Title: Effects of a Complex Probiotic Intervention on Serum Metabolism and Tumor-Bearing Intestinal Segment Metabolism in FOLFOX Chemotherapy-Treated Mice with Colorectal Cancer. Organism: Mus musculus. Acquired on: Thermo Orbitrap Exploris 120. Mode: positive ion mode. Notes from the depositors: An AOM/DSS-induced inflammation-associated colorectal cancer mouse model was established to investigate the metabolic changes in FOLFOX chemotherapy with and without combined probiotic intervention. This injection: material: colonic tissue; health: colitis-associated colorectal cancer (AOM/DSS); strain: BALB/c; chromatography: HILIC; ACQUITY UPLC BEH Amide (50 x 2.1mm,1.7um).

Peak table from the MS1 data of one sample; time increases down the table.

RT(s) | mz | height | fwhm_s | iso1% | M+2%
247 | 346.040 | 2.6e5 | 6 | - | -
247 | 173.021 | 1.8e5 | 6 | - | -
247 | 211.191 | 1.7e5 | 38 | - | -
247 | 238.966 | 1.2e5 | 5 | - | -
247 | 314.952 | 1.2e5 | 5 | - | -
247 | 336.140 | 1.1e5 | 8 | - | -
247 | 195.003 | 1.1e5 | 4 | - | -
247 | 303.047 | 1.1e5 | 4 | - | -
248 | 317.193 | 7.0e5 | 6 | 12 | -
248 | 180.088 | 5.9e5 | 3 | - | -
248 | 364.065 | 2.1e5 | 8 | - | -
248 | 626.307 | 1.8e5 | 3 | - | -
248 | 416.225 | 1.3e5 | 6 | - | -
248 | 218.150 | 1.9e6 | 5 | 9 | -
248 | 568.138 | 2.2e5 | 4 | - | -
249 | 244.021 | 1.1e6 | 3 | - | -
249 | 262.151 | 1.0e6 | 11 | 9 | -
249 | 266.003 | 7.5e5 | 3 | - | -
249 | 315.080 | 7.1e5 | 4 | - | -
249 | 331.044 | 2.6e5 | 4 | - | -
249 | 287.985 | 2.6e5 | 3 | - | -
249 | 275.160 | 2.4e5 | 7 | - | -
249 | 274.990 | 2.0e5 | 10 | - | -
249 | 293.098 | 2.0e5 | 4 | - | -
249 | 184.958 | 1.7e5 | 9 | - | -
249 | 281.977 | 1.7e5 | 3 | - | -
249 | 303.959 | 1.4e5 | 3 | - | -
249 | 290.964 | 1.2e5 | 9 | - | -
249 | 432.221 | 1.1e5 | 6 | - | -
250 | 290.146 | 8.0e5 | 5 | 11 | -
250 | 489.115 | 7.1e5 | 3 | - | -
250 | 511.097 | 1.4e5 | 3 | - | -
250 | 182.057 | 1.3e5 | 4 | - | -
251 | 345.071 | 1.0e6 | 6 | 10 | -
251 | 377.053 | 8.3e5 | 4 | - | -
251 | 261.155 | 6.8e5 | 4 | - | -
251 | 174.135 | 5.9e5 | 8 | 8 | -
251 | 159.168 | 5.6e5 | 28 | - | -
251 | 374.214 | 5.1e5 | 6 | 14 | -
251 | 383.061 | 4.4e5 | 3 | - | -
251 | 177.123 | 4.2e5 | 19 | - | -
251 | 404.226 | 1.3e5 | 9 | - | -
251 | 420.163 | 1.2e5 | 3 | - | -
251 | 188.175 | 2.0e6 | 32 | 9 | -
251 | 156.149 | 3.1e5 | 33 | - | -
251 | 447.068 | 3.0e5 | 3 | - | -
251 | 204.086 | 2.2e5 | 6 | - | -
251 | 399.035 | 2.1e5 | 3 | - | -
251 | 405.042 | 1.4e5 | 3 | - | -
251 | 343.234 | 1.2e5 | 7 | - | -
252 | 356.076 | 1.4e6 | 4 | 10 | -
252 | 378.058 | 5.8e5 | 4 | - | -
252 | 400.040 | 2.1e5 | 3 | - | -
252 | 229.154 | 1.0e5 | 33 | - | -
253 | 72.081 | 1.5e6 | 12 | - | -
253 | 89.107 | 1.1e6 | 28 | - | -
253 | 176.122 | 7.4e5 | 33 | - | -
253 | 343.209 | 2.5e5 | 10 | - | -
253 | 191.139 | 1.3e5 | 30 | - | -
253 | 180.978 | 1.1e5 | 41 | - | -
253 | 349.054 | 1.0e6 | 6 | 11 | -
253 | 275.171 | 7.7e5 | 4 | 10 | -
253 | 371.036 | 5.4e5 | 6 | 11 | -
253 | 407.229 | 3.4e5 | 6 | 23 | -
253 | 387.010 | 1.8e5 | 6 | - | -
253 | 393.018 | 1.7e5 | 5 | - | -
254 | 308.102 | 1.8e6 | 4 | - | -
254 | 324.045 | 3.5e5 | 7 | - | -
254 | 302.063 | 1.9e5 | 5 | - | -
254 | 375.199 | 1.5e5 | 4 | - | -
254 | 150.940 | 1.1e5 | 22 | - | -
254 | 531.292 | 1.1e5 | 4 | - | -
255 | 289.162 | 8.4e5 | 5 | 8 | -
255 | 146.165 | 7.3e5 | 24 | 8 | -
255 | 284.053 | 4.7e5 | 6 | - | -
255 | 223.082 | 3.9e5 | 5 | - | -
255 | 140.093 | 3.2e5 | 12 | - | -
255 | 134.966 | 2.2e5 | 22 | - | -
256 | 397.256 | 2.7e5 | 7 | 25 | -
256 | 107.967 | 2.5e5 | 26 | - | -
256 | 263.087 | 2.0e5 | 4 | - | -
256 | 166.051 | 1.4e5 | 80 | - | -
256 | 172.922 | 1.1e5 | 19 | - | -
256 | 72.081 | 1.5e6 | 17 | 5 | -
256 | 299.085 | 4.6e5 | 4 | - | -
256 | 315.059 | 1.3e5 | 4 | - | -
257 | 272.172 | 9.1e5 | 7 | 11 | -
257 | 314.121 | 8.3e5 | 7 | 12 | -
257 | 290.146 | 7.6e5 | 4 | - | -
257 | 262.140 | 1.4e5 | 7 | - | -
258 | 276.155 | 5.8e5 | 4 | - | -
258 | 428.037 | 4.0e5 | 11 | 12 | -
258 | 340.081 | 3.7e5 | 4 | - | -
258 | 362.063 | 1.5e5 | 4 | - | -
258 | 324.059 | 3.0e5 | 7 | - | -
258 | 450.019 | 1.5e5 | 9 | - | -
259 | 200.953 | 4.9e5 | 6 | - | -
259 | 216.927 | 2.4e5 | 6 | - | -
260 | 204.134 | 7.1e5 | 7 | 8 | -
260 | 574.808 | 4.6e5 | 4 | 53 | -
260 | 266.160 | 2.3e5 | 13 | - | -
261 | 225.123 | 1.9e5 | 9 | - | -
261 | 539.290 | 1.3e5 | 4 | 55 | -
261 | 313.029 | 1.3e5 | 6 | - | -
261 | 219.005 | 1.1e5 | 7 | - | -
261 | 386.047 | 2.3e5 | 7 | - | -
261 | 289.125 | 1.6e5 | 28 | - | -
262 | 291.130 | 1.0e6 | 5 | 10 | -
262 | 364.065 | 6.1e5 | 7 | 10 | -
262 | 329.193 | 3.5e5 | 8 | 14 | -
262 | 313.112 | 1.5e5 | 4 | - | -
263 | 262.176 | 5.4e5 | 4 | - | -
263 | 261.155 | 2.7e5 | 4 | - | -
263 | 208.118 | 2.2e5 | 66 | - | -
263 | 186.016 | 1.1e5 | 7 | - | -
264 | 220.925 | 1.7e5 | 17 | - | -
264 | 137.107 | 1.5e5 | 49 | - | -
264 | 110.071 | 5.0e5 | 33 | - | -
264 | 488.257 | 1.6e5 | 4 | - | -
264 | 223.074 | 1.5e5 | 31 | - | -
265 | 122.081 | 1.2e6 | 35 | - | -
265 | 243.026 | 2.4e5 | 10 | - | -
265 | 170.058 | 1.7e5 | 13 | - | -
265 | 149.128 | 1.1e5 | 4 | - | -
265 | 174.160 | 1.0e5 | 31 | - | -
266 | 283.019 | 1.0e6 | 5 | 6 | -
266 | 271.152 | 4.7e5 | 4 | 28 | -
266 | 305.001 | 4.6e5 | 5 | - | -
266 | 427.095 | 4.2e5 | 19 | - | -
266 | 320.975 | 3.1e5 | 7 | - | -
266 | 261.037 | 2.7e5 | 9 | - | -
266 | 278.063 | 1.9e5 | 5 | - | -
266 | 298.993 | 1.7e5 | 6 | - | -
266 | 225.016 | 1.6e5 | 5 | - | -
266 | 205.118 | 1.6e5 | 10 | - | -
266 | 449.077 | 1.3e5 | 9 | - | -
266 | 489.231 | 1.3e5 | 6 | 46 | -
266 | 219.134 | 1.6e5 | 7 | - | -
266 | 402.980 | 1.2e5 | 6 | - | -
268 | 584.133 | 2.2e5 | 3 | - | -
269 | 314.668 | 2.0e5 | 3 | - | -
269 | 399.144 | 8.9e5 | 16 | 18 | -
269 | 244.165 | 5.1e5 | 7 | 13 | -
269 | 144.102 | 2.3e5 | 3 | - | -
269 | 402.056 | 2.1e5 | 7 | - | -
269 | 315.203 | 1.3e5 | 10 | - | -
269 | 426.246 | 1.0e5 | 6 | - | -
270 | 305.949 | 1.8e5 | 10 | - | -
270 | 321.923 | 1.6e5 | 10 | - | -
270 | 278.134 | 1.1e5 | 3 | - | -
271 | 185.990 | 5.0e5 | 8 | - | -
271 | 338.076 | 4.0e5 | 4 | - | -
271 | 302.164 | 1.8e5 | 4 | - | -
271 | 424.038 | 1.4e5 | 7 | - | -
271 | 389.132 | 1.3e5 | 6 | - | -
271 | 310.993 | 1.3e5 | 3 | - | -
271 | 283.045 | 1.1e6 | 5 | 5 | -
271 | 305.027 | 7.6e5 | 6 | - | -
271 | 201.964 | 3.4e5 | 8 | - | -
271 | 243.151 | 3.2e5 | 45 | - | -
271 | 327.009 | 2.7e5 | 6 | - | -
271 | 179.982 | 2.5e5 | 8 | - | -
271 | 424.065 | 2.2e5 | 5 | - | -
271 | 446.046 | 1.6e5 | 5 | - | -
271 | 375.098 | 1.5e5 | 5 | - | -
271 | 299.941 | 1.3e5 | 8 | - | -
271 | 343.012 | 1.2e5 | 5 | - | -
271 | 342.983 | 1.2e5 | 7 | - | -
272 | 164.008 | 1.3e6 | 8 | - | -
272 | 605.309 | 3.6e5 | 6 | 73 | -
272 | 220.003 | 2.7e5 | 8 | - | -
272 | 208.652 | 2.0e5 | 21 | - | -
272 | 304.161 | 1.3e5 | 5 | - | -
273 | 283.967 | 2.9e5 | 9 | - | -
273 | 150.058 | 2.0e5 | 43 | - | -
273 | 381.931 | 1.0e5 | 6 | - | -
273 | 350.066 | 1.9e6 | 8 | 11 | -
273 | 247.094 | 1.5e6 | 18 | - | -
273 | 315.080 | 2.6e5 | 27 | - | -
273 | 174.112 | 1.5e5 | 11 | - | -
274 | 763.906 | 2.9e5 | 3 | 78 | -
274 | 321.952 | 1.8e5 | 12 | - | -
274 | 601.335 | 1.8e5 | 7 | - | -
274 | 392.113 | 1.8e5 | 9 | - | -
274 | 294.071 | 1.8e5 | 7 | - | -
274 | 249.108 | 1.6e5 | 44 | - | -
274 | 260.114 | 1.3e5 | 16 | - | -
275 | 635.141 | 4.1e5 | 7 | 26 | -
275 | 401.918 | 1.9e5 | 9 | - | -
275 | 299.970 | 1.4e5 | 10 | - | -
275 | 754.178 | 1.3e5 | 4 | - | -
275 | 173.128 | 1.0e5 | 6 | - | -
275 | 368.077 | 2.9e5 | 11 | - | -
275 | 651.115 | 1.1e5 | 4 | - | -
276 | 412.248 | 2.4e5 | 15 | - | -
276 | 385.059 | 1.6e5 | 4 | - | -
276 | 184.046 | 1.4e5 | 55 | - | -
276 | 198.124 | 1.4e5 | 91 | - | -
277 | 325.092 | 4.1e5 | 6 | - | -
277 | 754.910 | 3.6e5 | 3 | - | -
277 | 754.660 | 3.2e5 | 3 | - | -
277 | 1046.030 | 3.1e5 | 3 | - | -
277 | 455.155 | 1.5e5 | 7 | - | -
277 | 185.071 | 1.9e6 | 3 | - | -
277 | 524.958 | 8.2e5 | 3 | 76 | -
277 | 619.005 | 7.8e5 | 3 | 80 | -
277 | 347.074 | 6.0e5 | 7 | - | -
277 | 394.087 | 3.4e5 | 5 | - | -
277 | 389.121 | 3.2e5 | 7 | - | -
277 | 882.488 | 1.8e5 | 3 | - | -
277 | 465.025 | 1.4e5 | 4 | - | -
277 | 191.168 | 1.3e5 | 16 | - | -
277 | 389.105 | 1.2e5 | 13 | - | -
277 | 224.027 | 1.2e5 | 9 | - | -
277 | 895.599 | 1.2e5 | 5 | - | -
277 | 224.128 | 1.1e5 | 52 | - | -
277 | 1114.314 | 1.1e5 | 8 | - | -
277 | 796.226 | 1.0e5 | 5 | - | -
278 | 222.029 | 1.7e6 | 7 | - | -
278 | 326.014 | 7.7e5 | 9 | - | -
278 | 125.000 | 5.1e5 | 7 | - | -
278 | 487.099 | 4.8e5 | 5 | - | -
278 | 352.064 | 4.5e5 | 9 | - | -
278 | 304.098 | 3.2e5 | 6 | - | -
278 | 98.985 | 3.1e5 | 6 | - | -
278 | 427.107 | 2.8e5 | 4 | - | -
278 | 366.053 | 2.7e5 | 7 | - | -
278 | 214.640 | 1.9e5 | 21 | - | -
278 | 284.032 | 1.9e5 | 7 | - | -
278 | 266.064 | 1.4e5 | 7 | - | -
278 | 417.974 | 1.2e5 | 7 | - | -
278 | 507.073 | 1.1e5 | 3 | - | -
279 | 286.087 | 1.9e6 | 8 | 12 | 4
279 | 342.016 | 7.5e5 | 7 | - | -
279 | 341.988 | 4.2e5 | 8 | - | -
279 | 334.054 | 2.5e5 | 8 | - | -
279 | 382.074 | 2.0e5 | 8 | - | -
279 | 337.142 | 1.7e5 | 41 | - | -
279 | 882.600 | 1.7e5 | 5 | - | -
279 | 439.965 | 1.6e5 | 7 | - | -
279 | 412.750 | 1.4e5 | 11 | - | -
279 | 992.673 | 1.4e5 | 11 | - | -
279 | 607.056 | 1.3e5 | 3 | - | -
279 | 304.032 | 6.7e5 | 7 | - | -
279 | 363.999 | 5.2e5 | 9 | - | -
279 | 305.186 | 2.7e5 | 36 | - | -
279 | 499.973 | 2.5e5 | 7 | - | -
279 | 556.820 | 2.3e5 | 11 | 75 | -
279 | 423.991 | 1.9e5 | 7 | - | -
279 | 300.984 | 1.6e5 | 20 | - | -
279 | 379.973 | 1.5e5 | 8 | - | -
279 | 344.228 | 1.4e5 | 18 | - | -
279 | 459.939 | 1.3e5 | 7 | - | -
279 | 465.947 | 1.3e5 | 9 | - | -
279 | 167.081 | 1.2e5 | 96 | - | -
279 | 515.950 | 1.2e5 | 8 | - | -
279 | 563.923 | 1.2e5 | 9 | - | -
279 | 198.088 | 1.1e5 | 8 | - | -
279 | 882.712 | 1.1e5 | 8 | - | -
279 | 180.102 | 1.0e5 | 47 | - | -
280 | 443.965 | 2.7e5 | 7 | - | -
280 | 262.065 | 2.5e5 | 8 | - | -
280 | 204.147 | 2.4e5 | 20 | - | -
280 | 218.984 | 2.4e5 | 50 | - | -
280 | 418.005 | 1.9e5 | 11 | - | -
280 | 521.968 | 1.7e5 | 8 | - | -
280 | 456.260 | 1.3e5 | 7 | - | -
280 | 373.912 | 1.3e5 | 7 | - | -
280 | 421.983 | 1.1e5 | 8 | - | -
281 | 184.059 | 1.3e6 | 2 | - | -
281 | 345.078 | 3.6e5 | 5 | - | -
281 | 307.180 | 1.8e5 | 4 | - | -
281 | 992.549 | 1.8e5 | 8 | - | -
281 | 882.377 | 1.5e5 | 7 | - | -
281 | 158.128 | 1.4e5 | 17 | - | -
281 | 278.669 | 1.3e5 | 11 | - | -
281 | 655.792 | 2.4e5 | 3 | - | -
281 | 357.934 | 2.3e5 | 21 | - | -
281 | 895.934 | 1.7e5 | 5 | - | -
281 | 451.240 | 1.1e5 | 7 | 84 | -
281 | 283.175 | 1.1e5 | 75 | - | -
282 | 414.884 | 1.7e5 | 16 | - | -
282 | 655.935 | 1.6e5 | 3 | - | -
282 | 452.843 | 1.1e5 | 12 | - | -
283 | 478.769 | 6.5e5 | 5 | 50 | -
283 | 293.098 | 5.2e5 | 19 | - | -
283 | 442.747 | 3.5e5 | 3 | 51 | -
283 | 425.206 | 2.4e5 | 3 | - | -
283 | 396.832 | 1.8e5 | 30 | - | -
283 | 916.609 | 1.5e5 | 6 | - | -
283 | 437.261 | 1.5e5 | 3 | - | -
283 | 379.916 | 1.5e5 | 22 | - | -
284 | 323.697 | 4.6e5 | 3 | - | -
284 | 203.007 | 2.8e5 | 52 | - | -
284 | 275.934 | 2.1e5 | 32 | - | -
284 | 332.885 | 1.2e5 | 16 | - | -
284 | 316.690 | 3.4e5 | 3 | - | -
284 | 380.858 | 2.8e5 | 30 | - | -
284 | 354.867 | 1.3e5 | 34 | - | -
285 | 484.277 | 1.2e6 | 3 | 24 | -
285 | 278.881 | 3.6e5 | 37 | - | -
285 | 259.957 | 2.0e5 | 30 | - | -
285 | 216.134 | 1.6e5 | 93 | - | -
285 | 177.957 | 1.2e5 | 44 | - | -
286 | 235.092 | 9.9e5 | 42 | 9 | -
286 | 262.907 | 4.0e5 | 37 | - | -
286 | 309.165 | 1.5e5 | 25 | - | -
286 | 281.939 | 1.1e5 | 31 | - | -
286 | 294.855 | 1.1e5 | 34 | - | -
286 | 205.154 | 1.0e5 | 19 | - | -
286 | 222.001 | 2.5e5 | 45 | - | -
288 | 282.157 | 1.4e5 | 3 | - | -
288 | 295.078 | 1.2e5 | 10 | - | -
289 | 116.070 | 1.8e6 | 37 | - | -
289 | 328.695 | 8.6e5 | 4 | 31 | -
289 | 133.097 | 6.5e5 | 22 | - | -
289 | 197.101 | 3.4e5 | 15 | - | -
289 | 106.086 | 3.2e5 | 40 | - | -
289 | 99.055 | 1.9e5 | 37 | - | -
289 | 176.103 | 1.3e5 | 28 | - | -
289 | 174.896 | 1.2e5 | 39 | - | -
289 | 240.924 | 1.1e5 | 32 | - | -
290 | 175.126 | 3.2e5 | 15 | - | -
290 | 201.644 | 1.6e5 | 10 | - | -
291 | 176.116 | 8.7e5 | 19 | - | -
292 | 189.134 | 1.2e6 | 21 | - | -
292 | 301.152 | 4.2e5 | 3 | - | -
292 | 115.086 | 2.0e5 | 34 | - | -
292 | 169.095 | 1.5e5 | 10 | - | -
292 | 561.285 | 1.2e5 | 4 | 53 | -
292 | 666.333 | 1.1e5 | 11 | - | -
292 | 191.139 | 1.0e5 | 28 | - | -
292 | 364.203 | 1.9e5 | 3 | - | -
293 | 325.160 | 3.2e5 | 8 | 13 | -
294 | 158.092 | 1.4e6 | 17 | 7 | -
294 | 130.086 | 7.7e5 | 17 | 8 | -
294 | 110.071 | 4.5e5 | 34 | - | -
294 | 252.163 | 2.5e5 | 6 | 21 | -
294 | 177.123 | 2.4e5 | 18 | - | -
294 | 230.186 | 1.4e5 | 7 | - | -
294 | 157.108 | 1.4e5 | 17 | - | -
294 | 184.046 | 1.3e5 | 30 | - | -
294 | 130.097 | 1.3e5 | 27 | - | -
294 | 260.197 | 1.7e6 | 5 | 12 | -
294 | 157.080 | 5.6e5 | 32 | 13 | -
294 | 84.081 | 3.3e5 | 29 | - | -
294 | 175.105 | 2.0e5 | 12 | - | -
294 | 185.115 | 1.8e5 | 9 | - | -
294 | 175.134 | 1.1e5 | 13 | - | -
295 | 434.741 | 1.5e5 | 4 | - | -
296 | 514.292 | 1.2e5 | 5 | 64 | -
296 | 1030.934 | 1.0e5 | 9 | - | -
297 | 240.111 | 7.0e5 | 3 | - | -
297 | 117.074 | 1.0e5 | 32 | - | -
297 | 139.050 | 2.2e5 | 34 | - | -
297 | 230.175 | 1.3e5 | 31 | - | -
297 | 427.733 | 1.3e5 | 4 | 49 | -
298 | 161.128 | 1.2e6 | 4 | 8 | -
298 | 144.102 | 1.5e5 | 5 | - | -
299 | 233.642 | 1.2e5 | 6 | - | -
299 | 273.653 | 1.4e5 | 3 | - | -
301 | 149.023 | 2.1e5 | 37 | - | -
301 | 916.277 | 1.2e5 | 8 | - | -
301 | 175.110 | 2.9e5 | 5 | - | -
302 | 212.164 | 1.8e5 | 60 | - | -
303 | 357.249 | 1.8e6 | 5 | 20 | -
303 | 175.143 | 8.3e5 | 9 | 12 | -
303 | 208.155 | 3.3e5 | 13 | - | -
303 | 162.076 | 1.2e5 | 33 | - | -
304 | 146.081 | 1.5e5 | 39 | - | -
304 | 179.128 | 1.4e5 | 5 | - | -
304 | 186.123 | 1.1e5 | 11 | - | -
304 | 323.206 | 1.1e5 | 4 | - | -
304 | 122.081 | 1.1e6 | 41 | 4 | -
304 | 243.157 | 2.9e5 | 3 | 26 | -
304 | 244.190 | 1.9e5 | 36 | - | -
304 | 92.070 | 1.7e5 | 35 | - | -
305 | 151.061 | 3.5e5 | 94 | - | -
305 | 166.086 | 2.7e5 | 95 | - | -
305 | 298.187 | 2.3e5 | 19 | - | -
305 | 103.123 | 1.5e5 | 95 | - | -
305 | 177.087 | 1.3e5 | 27 | - | -
305 | 316.197 | 1.0e5 | 3 | - | -
306 | 152.070 | 4.8e5 | 96 | - | -
306 | 131.081 | 1.5e5 | 40 | - | -
306 | 227.223 | 1.2e5 | 82 | - | -
306 | 369.249 | 1.1e6 | 6 | 18 | -
306 | 185.128 | 1.2e5 | 17 | - | -
306 | 200.023 | 1.1e5 | 33 | - | -
307 | 226.180 | 3.2e5 | 79 | - | -
308 | 251.166 | 1.6e5 | 7 | - | -
308 | 104.070 | 5.6e5 | 38 | - | -
308 | 74.060 | 4.3e5 | 36 | - | -
308 | 300.891 | 2.8e5 | 34 | - | -
308 | 279.159 | 1.5e5 | 63 | - | -
308 | 86.060 | 1.1e5 | 47 | - | -
309 | 151.625 | 6.8e5 | 6 | 17 | -
309 | 228.196 | 5.2e5 | 42 | 15 | -
309 | 276.196 | 4.5e5 | 43 | 18 | -
309 | 288.253 | 2.8e5 | 49 | - | -
